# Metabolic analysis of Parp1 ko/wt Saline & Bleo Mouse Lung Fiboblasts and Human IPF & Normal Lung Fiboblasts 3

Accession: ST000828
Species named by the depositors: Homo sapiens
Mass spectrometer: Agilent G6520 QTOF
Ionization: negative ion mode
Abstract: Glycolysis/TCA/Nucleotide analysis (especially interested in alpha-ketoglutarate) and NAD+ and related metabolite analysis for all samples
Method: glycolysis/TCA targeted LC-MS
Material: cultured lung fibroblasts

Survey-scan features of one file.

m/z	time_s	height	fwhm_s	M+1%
1127.628	542	8.4e2	25	-
1197.624	543	7.5e2	30	-
1164.078	543	7.1e2	32	-
1003.210	546	1.2e3	25	-
995.025	546	1.1e3	36	-
1102.209	546	8.0e2	37	-
879.090	547	1.0e3	27	-
773.056	547	8.1e2	41	-
357.930	547	7.1e2	15	-
1189.629	548	1.8e3	20	-
1190.132	548	1.0e3	22	-
753.074	549	2.8e3	32	27
121.030	549	2.1e3	29	-
503.043	549	1.6e3	32	-
376.033	549	1.2e3	31	-
1146.105	549	9.2e2	37	-
937.099	550	8.9e2	21	169
897.043	550	8.2e2	9	-
1198.620	550	7.3e2	27	-
875.595	551	8.6e2	25	-
1128.120	552	2.1e3	20	28
936.598	552	1.8e3	21	85
227.199	552	1.2e3	15	-
305.022	552	9.4e2	12	-
1162.080	552	8.8e2	36	-
896.035	553	2.7e3	13	-
1003.107	554	2.0e3	28	-
375.038	554	9.7e2	27	-
494.240	557	2.1e3	25	26
178.050	557	1.7e3	12	-
813.557	557	7.5e2	12	-
628.059	559	1.0e3	30	-
1021.089	560	1.4e3	36	-
1037.065	561	1.5e3	37	-
771.060	563	2.1e3	45	-
128.035	563	1.5e3	7	-
171.136	563	1.5e3	34	-
1008.005	563	1.2e3	79	-
811.524	563	1.0e3	9	-
898.070	563	9.1e2	40	-
481.961	563	7.7e2	8	-
176.989	563	7.7e2	24	-
242.177	563	7.1e2	11	-
152.002	564	2.0e3	31	-
959.971	564	1.8e3	9	-
1176.233	564	1.3e3	40	47
167.020	564	8.7e2	13	-
521.031	565	2.6e3	52	25
787.034	565	2.3e3	44	25
912.048	565	2.1e3	40	-
227.201	565	1.7e3	56	-
856.974	565	1.5e3	21	-
253.217	565	1.3e3	34	-
305.021	565	1.1e3	5	-
357.932	565	9.7e2	16	-
303.229	565	8.9e2	17	-
345.011	565	8.4e2	5	-
603.958	565	8.3e2	110	-
828.986	565	7.3e2	11	-
593.977	565	7.3e2	10	-
129.090	566	1.1e3	39	-
662.019	566	9.8e2	27	-
537.005	567	3.2e3	27	17
271.081	567	8.9e2	19	-
199.170	567	7.6e2	16	-
646.047	568	9.7e2	34	-
177.040	568	7.2e2	28	-
178.044	569	2.2e3	9	-
272.999	569	8.2e2	5	-
647.153	569	7.8e2	10	-
381.108	570	1.3e3	30	-
471.103	570	9.6e2	28	-
196.029	570	9.3e2	22	-
178.049	571	2.3e3	13	-
299.102	571	1.2e3	22	-
132.085	571	9.4e2	27	-
790.226	572	1.8e3	50	-
407.202	572	8.5e2	32	-
251.021	574	1.5e3	7	-
135.033	574	1.1e3	39	-
74.025	575	2.2e3	22	-
405.203	575	2.1e3	30	-
172.958	575	1.3e3	15	-
647.158	575	1.1e3	26	-
174.992	576	1.1e3	25	-
127.003	577	9.0e2	11	-
286.103	578	8.9e2	11	-
299.002	579	1.0e3	44	-
130.087	579	9.7e2	37	-
144.066	579	7.6e2	6	-
395.100	579	7.5e2	27	-
370.230	580	1.7e3	43	-
842.590	580	7.5e2	42	-
197.939	581	8.3e2	17	-
273.002	581	8.1e2	17	-
154.946	581	7.1e2	33	-
167.037	582	8.8e2	9	-
305.025	582	8.6e2	25	-
176.043	583	1.4e3	54	-
292.060	584	2.2e3	20	-
129.042	584	7.9e2	10	-
816.567	585	9.3e2	9	-
175.086	586	2.1e3	21	-
308.031	586	1.8e3	22	-
183.013	588	9.7e2	21	-
174.989	588	7.0e2	17	-
313.113	589	2.1e3	19	-
329.087	590	1.6e3	16	-
222.133	591	7.6e2	23	-
303.235	592	7.0e2	16	-
227.066	593	7.7e2	18	-
109.040	594	2.3e3	29	-
220.992	595	7.8e2	21	-
187.097	596	7.0e2	11	-
203.020	597	2.4e3	33	-
332.057	597	7.4e2	39	-
218.994	598	1.9e3	23	-
147.065	599	2.7e3	28	-
308.029	599	1.5e3	12	-
143.106	599	1.2e3	15	-
196.029	599	7.5e2	18	-
205.018	600	9.5e2	24	-
490.149	601	9.5e2	24	-
178.017	602	9.3e2	22	-
116.072	602	8.0e2	19	-
365.133	603	3.2e3	26	24
401.111	603	8.9e2	19	-
181.965	604	1.3e3	50	-
978.971	604	8.6e2	19	-
223.021	604	8.5e2	70	-
490.144	606	9.0e2	12	-
299.006	606	7.2e2	5	-
135.894	607	1.0e3	71	-
115.077	607	9.9e2	15	-
285.098	608	1.4e3	23	-
171.101	611	9.4e2	11	-
223.027	611	7.2e2	14	-
174.991	612	7.2e2	20	-
783.895	613	7.4e2	12	104
305.031	616	7.4e2	9	-
303.052	617	1.4e3	18	-
297.097	617	1.0e3	25	-
121.034	617	7.0e2	17	-
775.897	618	1.6e3	18	77
313.120	618	1.0e3	16	-
143.107	618	9.1e2	38	-
171.103	618	7.7e2	8	-
264.108	619	1.9e3	25	-
135.033	619	1.1e3	15	-
242.176	619	8.5e2	18	-
932.994	619	7.9e2	28	-
405.204	620	1.2e3	33	-
268.078	620	8.0e2	6	-
245.091	620	7.4e2	6	-
423.090	620	7.1e2	20	-
256.238	621	1.4e3	8	-
394.160	621	8.4e2	16	-
341.026	622	8.5e2	21	-
313.116	622	8.4e2	39	-
277.052	622	7.4e2	10	-
274.051	623	2.4e3	24	-
775.902	623	1.5e3	15	-
1007.991	623	1.1e3	8	-
830.953	623	7.1e2	30	-
339.032	624	1.6e3	16	-
204.067	625	1.3e3	26	-
816.566	625	7.1e2	23	-
325.018	626	2.1e3	45	22
264.107	626	1.5e3	9	-
313.120	626	9.0e2	16	-
187.101	626	8.1e2	33	-
194.906	626	7.8e2	14	-
345.088	627	1.9e3	35	-
242.080	627	1.4e3	41	-
593.973	627	1.2e3	7	-
261.131	628	2.0e3	25	-
339.040	628	1.6e3	9	-
193.050	628	9.1e2	6	-
455.113	628	7.1e2	22	-
481.963	630	2.9e3	9	-
755.982	630	2.8e3	46	28
469.943	630	2.7e3	5	-
171.138	630	2.5e3	12	-
253.216	630	2.4e3	5	-
281.248	630	2.3e3	7	-
256.236	630	2.3e3	42	-
303.230	630	2.1e3	6	-
1008.000	630	2.1e3	15	45
1090.031	630	2.1e3	5	-
241.219	630	2.0e3	8	-
709.940	630	1.7e3	7	-
242.175	630	1.7e3	5	-
780.025	630	1.5e3	11	-
989.009	630	1.4e3	11	48
233.154	630	1.4e3	6	-
884.003	630	1.4e3	11	-
715.972	630	1.3e3	8	-
387.019	630	1.3e3	7	-
137.036	630	1.2e3	15	-
887.981	630	1.1e3	5	-
